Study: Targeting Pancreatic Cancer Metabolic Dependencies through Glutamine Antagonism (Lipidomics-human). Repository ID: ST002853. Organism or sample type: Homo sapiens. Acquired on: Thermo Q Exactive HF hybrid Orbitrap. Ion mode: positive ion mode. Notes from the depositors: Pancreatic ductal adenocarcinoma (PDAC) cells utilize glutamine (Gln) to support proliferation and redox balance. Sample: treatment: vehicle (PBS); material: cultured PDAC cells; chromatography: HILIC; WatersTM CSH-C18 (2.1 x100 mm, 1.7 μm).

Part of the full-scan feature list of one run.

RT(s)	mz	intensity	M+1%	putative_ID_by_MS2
165	272.2583	1.3e6	15
165	703.5740	5.8e5	-
165	91.0548	5.5e5	-
165	232.1696	3.0e5	-
165	328.4267	2.9e5	-
165	277.7119	2.3e5	-
165	246.0981	2.1e5	-
165	121.0286	1.9e5	-
165	387.3188	1.8e5	-
167	316.2118	3.8e6	11
167	288.1052	3.0e6	12	C16H18NO2S+
167	177.1136	5.5e5	-
167	215.1577	3.1e5	-
167	194.1402	2.5e5	-
167	121.5066	2.0e5	-
167	77.7607	1.9e5	-
169	206.0669	7.2e5	8
169	116.0532	6.9e5	-
169	330.1156	1.9e5	-
170	300.1595	1.6e7	18
170	295.1805	1.2e6	17	C19H23N2O+
170	218.0669	2.3e5	-
170	335.2116	2.2e5	-
170	297.0726	1.7e5	-
172	199.1806	2.9e6	8	C11H23N2O+
172	258.1489	9.0e5	-
172	203.1214	3.2e5	-
172	304.1806	3.1e5	20
172	228.1959	2.7e5	-
172	243.1276	2.4e5	-
172	309.2271	2.1e5	-
172	358.9796	1.8e5	-
172	112.0874	1.7e5	-
173	229.1370	1.1e7	12	C11H21N2OS+
173	202.1228	5.9e5	11
173	213.0912	5.4e5	-
173	351.1556	5.0e5	19
173	522.3547	3.2e5	29
173	704.5770	2.4e5	-
175	225.1962	1.4e7	12	Dicyclohexylurea, C13H24N2O [M+H]+
175	187.1264	4.5e6	6
175	88.0222	1.5e6	-
175	251.1853	2.5e5	-
176	178.0356	8.5e5	-
176	220.0462	7.4e5	8
176	194.1178	7.0e5	-
176	260.1856	2.1e5	-
178	88.0764	1.1e6	4
178	496.3390	4.7e5	24
178	482.3598	2.1e5	29
179	213.1598	3.4e7	12	C11H21N2O2+
179	222.1126	6.2e5	9
179	494.3234	2.2e5	-
179	196.1446	2.1e5	-
181	171.1493	3.1e7	10	C9H19N2O+
181	215.0962	2.6e5	-
181	224.0199	2.0e5	-
181	86.0066	1.8e5	-
182	217.1006	8.4e5	8
182	130.0323	6.8e5	-
182	213.1032	2.8e5	13
182	89.0716	2.4e5	-
183	175.0901	5.9e5	6
183	324.0832	3.3e5	12
183	236.0740	2.4e5	-
184	226.1803	6.1e5	11
184	282.0729	3.2e5	14
184	244.1908	2.4e5	14
184	359.9875	2.3e5	-
187	221.0744	4.9e6	9	2-(4-Morpholinyl)benzothiazole, C11H12N2OS [M+H]+
187	233.1108	1.0e6	-
187	86.0971	9.0e5	-
187	251.9811	3.1e5	-
187	136.0871	2.8e5	-
188	195.1239	1.3e6	5	C9H15N4O+
188	179.0639	7.7e5	6
188	74.0972	7.4e5	-
189	201.1235	1.2e6	6	C9H17N2O3+
189	135.1018	4.2e5	-
191	344.2277	2.7e5	17
191	142.0977	2.2e5	-
191	187.1080	2.1e5	-
192	157.1337	3.6e6	6	C8H17N2O+
192	156.1385	6.1e5	6
192	172.1334	2.9e5	-
193	159.1130	1.6e6	4
193	283.1751	7.6e5	8
193	300.2017	6.8e5	8
193	215.1392	5.1e5	7
193	151.1232	2.0e5	-
193	262.1650	2.0e5	-
195	194.1177	9.8e5	-
195	107.0497	3.7e5	-
196	302.1963	3.7e6	12
196	192.1596	3.0e6	7	Triisopropanolamine, C9H21NO3 [M+H]+
196	239.1489	2.1e6	6
196	239.1394	1.2e6	7
196	238.1076	4.4e5	10
196	204.1233	3.5e5	-
196	187.1444	3.5e5	-
196	158.1178	3.2e5	-
196	176.0742	3.0e5	-
196	120.0811	2.4e5	-
196	282.1369	2.2e5	-
196	256.1755	2.1e5	-
196	174.1491	1.8e5	-
201	114.0918	1.0e6	4
201	300.9921	2.1e5	-
202	173.0745	1.4e6	5
202	247.1666	2.4e5	10
205	117.1026	1.5e6	4
205	258.1490	1.1e6	12
206	215.0703	1.9e5	-
208	165.0483	3.4e5	5
209	100.0763	4.2e5	-
209	142.0865	3.2e5	5
210	143.1181	2.1e6	5
210	145.0973	1.0e6	4
210	124.0872	4.6e5	4
213	298.3468	5.0e5	14
213	195.0589	2.8e5	6
213	236.0918	2.3e5	-
214	152.0166	4.6e5	4
217	181.0261	1.8e6	3
217	227.1755	1.8e5	12
218	198.0528	2.6e5	-
222	167.9937	1.0e6	4
225	125.0713	2.4e5	-
233	151.0967	2.4e5	-
234	151.0326	4.6e5	4
242	206.1389	3.9e5	-
251	130.0866	2.1e5	-
257	131.0817	4.6e6	5
257	88.0764	2.6e6	4
258	89.0716	2.5e6	3
258	159.1129	1.1e6	5
258	104.1075	4.2e5	-
258	72.0452	3.3e5	3
262	87.0924	4.9e5	2
263	79.0220	2.0e5	-
266	123.0556	1.2e7	7
271	124.0872	5.0e5	-
271	98.0719	4.1e5	-
271	110.0718	3.0e5	-
271	122.0718	2.7e5	3
271	137.0824	2.7e5	-
271	112.0874	2.6e5	-
271	168.0691	2.5e5	6
271	97.0766	2.3e5	-
271	83.0611	1.9e5	-
277	284.3311	6.4e5	13
278	167.0929	2.7e6	5
281	98.0719	3.2e5	-
285	148.0428	2.7e5	3
288	69.0455	2.0e5	-
289	176.0377	5.0e5	-
289	180.0448	4.2e5	-
294	130.0865	9.1e5	4
296	148.0969	5.3e5	4
300	202.1802	6.3e6	12
307	121.0400	2.6e5	-
309	128.9537	7.0e5	-
311	170.0813	9.0e6	9
311	152.0707	1.6e6	7
311	271.0746	8.0e5	7
311	134.0602	3.2e5	4
319	223.9498	4.7e5	-
320	150.0551	1.1e6	5	Pyridoxal, C8H9NO3 [M+H-H2O]+
320	168.0657	1.1e6	6
330	211.9968	2.5e5	-
337	232.1545	3.1e6	10	CAR 4:0, C11H21NO4 [M+H]+
345	268.1842	3.3e5	-
345	268.0270	2.9e5	-
346	131.0639	2.5e5	-
351	136.0619	7.0e6	4
351	269.1023	7.2e5	4
351	372.0772	2.6e5	11
353	268.1040	5.3e7	11
357	138.0342	1.9e6	-
358	134.0272	2.4e6	-
358	88.0222	1.0e6	3
358	91.0259	7.5e5	-
363	171.1492	5.0e5	6
365	220.1180	8.8e6	10	pantothenic acid, C9H17NO5 [M+H]+
366	144.9823	3.9e6	-
366	150.1126	1.9e6	4
366	146.9804	1.7e6	-
366	202.1075	2.8e5	8
367	242.0998	8.8e5	6
370	160.0969	5.7e5	-
370	185.1108	3.7e5	7
371	174.0763	2.0e5	6
377	158.1178	2.6e5	5
381	90.0557	4.1e5	3
382	132.0658	4.1e5	3
385	146.0813	1.8e5	-
388	192.0868	2.8e5	-
388	166.0726	2.4e5	-
389	218.1388	1.8e6	8
392	114.0666	8.2e5	3
393	197.0599	3.2e5	-
401	215.1391	3.1e5	-
401	241.1545	2.7e5	9
405	234.0770	2.5e6	-
406	149.0234	7.0e5	-
408	120.1047	5.5e5	-
409	212.0951	1.5e7	-	C7H18NO4S+
409	171.1129	1.5e6	6	C8H15N2O2+
409	120.0571	6.2e5	-
409	166.0473	6.0e5	-
409	162.0762	3.5e5	6
409	166.1237	3.4e5	18
409	107.0495	3.2e5	6
411	152.1076	2.1e5	-
411	176.1568	1.7e5	-
412	92.0376	6.7e5	-
412	149.0598	4.8e5	7
413	166.0863	5.9e7	10
413	120.0811	5.2e7	9
413	129.1048	1.9e7	-
413	103.0547	4.3e6	7
413	175.1102	1.8e6	-
413	118.0655	1.7e6	6
413	128.1015	1.2e6	-
413	144.0809	6.7e5	8
413	210.0502	6.3e5	-
413	131.0492	5.0e5	-
413	188.0683	4.4e5	10
413	91.0548	3.7e5	-
413	124.0855	3.5e5	6
414	176.1135	2.5e7	-
414	111.0815	1.6e6	-
414	190.0864	2.1e5	14
414	362.0853	1.9e5	20
415	129.1310	2.1e5	-
417	220.0772	2.0e5	-
417	114.0553	1.9e5	-
418	214.0909	4.8e5	8
418	250.0508	4.4e5	-
418	120.0578	3.6e5	9
418	166.0485	3.4e5	-
419	213.0984	9.4e5	7
419	137.0459	8.3e5	4
423	104.0711	8.1e5	-
425	112.0510	4.7e5	-
427	228.0978	1.0e6	6
429	128.9538	4.3e5	-
430	139.0980	6.3e5	3
443	219.0976	8.8e5	7
443	132.0744	3.8e5	7
446	133.1053	2.4e6	2
446	86.1116	1.8e5	5
447	139.1191	1.2e7	-
447	110.0353	1.8e6	3
447	132.1293	4.0e5	7
449	259.1037	6.3e6	6	Acadesine, C9H14N4O5 [M+H]+
449	281.0855	2.3e6	7
449	127.0617	8.2e5	3
449	138.1159	4.1e5	-
449	132.0752	3.6e5	-
449	132.1300	2.9e5	10
449	128.0457	2.8e5	-
449	242.0770	2.7e5	10
449	190.1075	2.5e5	-
449	126.0777	2.3e5	-
452	136.0638	1.9e5	-
454	171.0766	2.5e5	8
455	130.0501	1.1e7	5
455	84.0451	1.8e6	4
457	204.1231	1.5e7	10	Acetylcarnitine, C9H17NO4 [M+H]+
461	137.0459	7.5e6	5
461	291.0698	3.9e6	8
461	162.0761	2.3e6	4
461	307.0436	9.8e5	7
461	269.0878	7.5e5	8
465	112.0509	4.3e5	-
465	132.0744	3.2e5	-
466	86.1114	3.2e5	6
466	176.0659	2.2e5	-
466	189.0871	2.0e5	-
468	132.1291	4.7e5	6
468	86.0823	1.9e5	-
469	132.0748	4.9e5	6
469	132.1300	4.3e5	6
470	86.0971	2.2e7	0
470	87.1004	1.3e6	2
470	138.1159	3.7e5	-
472	132.1021	4.3e7	7
472	139.1191	1.4e7	0
472	92.1108	8.1e6	-
472	69.0707	3.3e5	4
472	91.1075	2.6e5	-
473	118.0866	9.2e6	4
473	86.0829	3.2e5	5
473	88.0617	3.1e5	-
473	86.1110	1.9e5	-
474	194.0482	1.1e6	4	C6H12NO4S+
474	176.0377	7.7e5	5
474	88.0912	3.5e5	-
474	132.0750	2.5e5	13
475	158.0272	1.8e5	-
477	88.0763	2.6e7	5
478	70.0659	2.9e5	-
479	88.0618	3.4e5	5
481	148.0605	1.0e6	3
481	106.0503	6.7e5	-
483	139.0503	1.9e6	4
483	146.0601	2.1e5	-
485	150.0913	2.2e5	-
485	156.0366	2.1e5	-
485	150.0250	1.9e5	5
485	87.0270	1.8e5	-
486	156.0722	2.1e7	0
486	150.0584	1.9e7	5
486	138.0487	7.8e6	-
486	133.0319	7.6e6	4
486	109.0638	2.1e6	-
486	104.0534	1.9e6	3
486	155.0690	8.5e5	-
486	102.0555	2.9e5	-
486	91.0404	2.1e5	-
488	227.0791	4.4e5	11
488	107.0659	2.8e5	-
488	140.0444	2.4e5	-
490	188.0707	6.8e6	11
490	205.0972	4.2e6	10
490	198.1966	3.8e5	-
490	159.0918	1.8e5	-
490	118.0655	1.8e5	-
492	234.0770	1.7e6	-
492	250.0508	4.2e5	7
492	146.0602	3.3e5	7
492	150.0918	1.9e5	-
498	157.0609	1.0e6	3
498	111.0558	1.9e5	-
504	244.0928	2.2e5	7
505	112.0510	1.2e6	3
505	266.0747	2.6e5	6
506	194.0484	1.3e6	4
506	146.0272	2.0e5	-
508	187.1080	1.7e5	6
517	217.0684	9.2e5	5
519	128.9538	5.7e5	-
522	197.0599	2.7e5	9
530	213.0984	6.1e5	-
531	130.0865	1.9e5	-
533	257.0742	2.3e5	7
535	166.0724	1.2e6	4
535	118.0640	1.8e5	9
537	118.1095	3.3e5	7
537	162.0503	2.0e5	-
537	188.0545	1.8e5	6
538	73.0849	5.9e5	-
538	123.0970	2.1e5	-
540	118.0866	2.9e7	6
540	72.0816	1.2e7	0
540	124.1003	8.8e6	-
540	77.0920	3.8e6	-
541	116.0479	2.0e5	-
542	306.0806	1.6e6	8
542	152.0568	9.6e5	2
542	284.0986	4.5e5	10
542	118.1097	3.8e5	-
542	322.0544	3.6e5	11
544	116.0935	7.5e5	-
544	116.0478	3.7e5	-
546	118.0751	7.1e5	-
549	116.0935	2.5e6	8
549	121.0875	2.3e5	-
550	122.1087	5.6e5	-
550	70.0766	3.1e5	-
552	138.0527	6.8e5	-
552	160.0346	4.1e5	-
552	70.0557	2.1e5	-
552	77.7702	2.0e5	-
552	115.7742	2.0e5	17
553	117.0679	7.6e5	10
553	77.7468	1.8e5	-
553	121.4755	1.8e5	-
554	116.0709	2.7e8	7
554	122.0846	5.0e7	0
554	70.0659	2.4e7	0
554	75.0763	3.9e6	-
554	121.0814	1.2e6	-
554	71.0693	1.0e6	-
554	121.4744	2.2e5	-
554	121.5186	2.2e5	-
554	77.7467	2.0e5	-
556	121.4737	2.3e5	-
556	77.7692	2.1e5	-
557	116.0941	1.9e6	9
557	174.1602	2.5e5	-
557	121.5195	2.2e5	-
560	116.0487	2.3e6	-
564	116.0489	1.2e6	-
564	130.1592	1.1e6	7
564	122.0610	2.3e5	-
565	116.0937	1.1e6	-
569	182.0813	2.3e7	10	C9H12NO3+
569	192.1084	8.8e6	-
